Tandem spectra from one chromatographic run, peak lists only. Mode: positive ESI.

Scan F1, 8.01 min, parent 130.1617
strong (>30%): 130.162
medium (5-30%): 86.103 95.088 97.011 101.040 112.086
weak (<5%): 91.023 108.861 108.991

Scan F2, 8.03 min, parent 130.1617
strong (>30%): 130.161
medium (5-30%): 86.096 89.073 111.023

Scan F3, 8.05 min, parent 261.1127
strong (>30%): 261.116
medium (5-30%): 101.064 105.070 127.114 133.979 135.120 147.121 149.097 166.097 169.082 184.131 203.113 207.141 243.193

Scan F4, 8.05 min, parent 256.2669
strong (>30%): 256.267
medium (5-30%): 89.064 123.119 136.125 163.154 173.153 181.119 183.000 189.127 201.022 219.199 239.140 239.204 240.131

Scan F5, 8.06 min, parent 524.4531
strong (>30%): 133.087 133.108 195.136 283.265 285.288 295.230 311.300 312.296 313.265 507.426 524.450
medium (5-30%): 139.077 183.067 396.389

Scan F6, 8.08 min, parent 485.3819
strong (>30%): 483.368 485.382
medium (5-30%): 107.087 189.111 208.991 213.202 220.880 227.098 263.227 313.279 347.220 435.354 469.373 482.363

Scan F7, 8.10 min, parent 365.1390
strong (>30%): 365.138
medium (5-30%): 149.027 159.119 199.144
weak (<5%): 107.087 115.992 129.100 135.120 147.116 164.082 169.103 233.228 241.228 363.305

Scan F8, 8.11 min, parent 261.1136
strong (>30%): 261.113
medium (5-30%): 109.102 113.133 114.918 121.106 137.928 179.193 184.101 197.155 236.280 246.924 255.039 259.310
weak (<5%): 210.165

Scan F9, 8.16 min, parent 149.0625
strong (>30%): 105.035 149.062
medium (5-30%): 106.036 121.036 138.920
weak (<5%): 105.074 132.124

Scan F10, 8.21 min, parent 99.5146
strong (>30%): 88.007 97.011 99.514

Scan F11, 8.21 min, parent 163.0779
strong (>30%): 105.035 163.077

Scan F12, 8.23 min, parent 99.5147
strong (>30%): 99.514
medium (5-30%): 78.646

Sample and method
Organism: Homo sapiens
Acquired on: maXis
Preparation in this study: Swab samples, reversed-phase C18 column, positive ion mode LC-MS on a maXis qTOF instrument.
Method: C18 column, positive mode, maXis
Material: skin swab, hand
Data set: Surferbiome Morocco
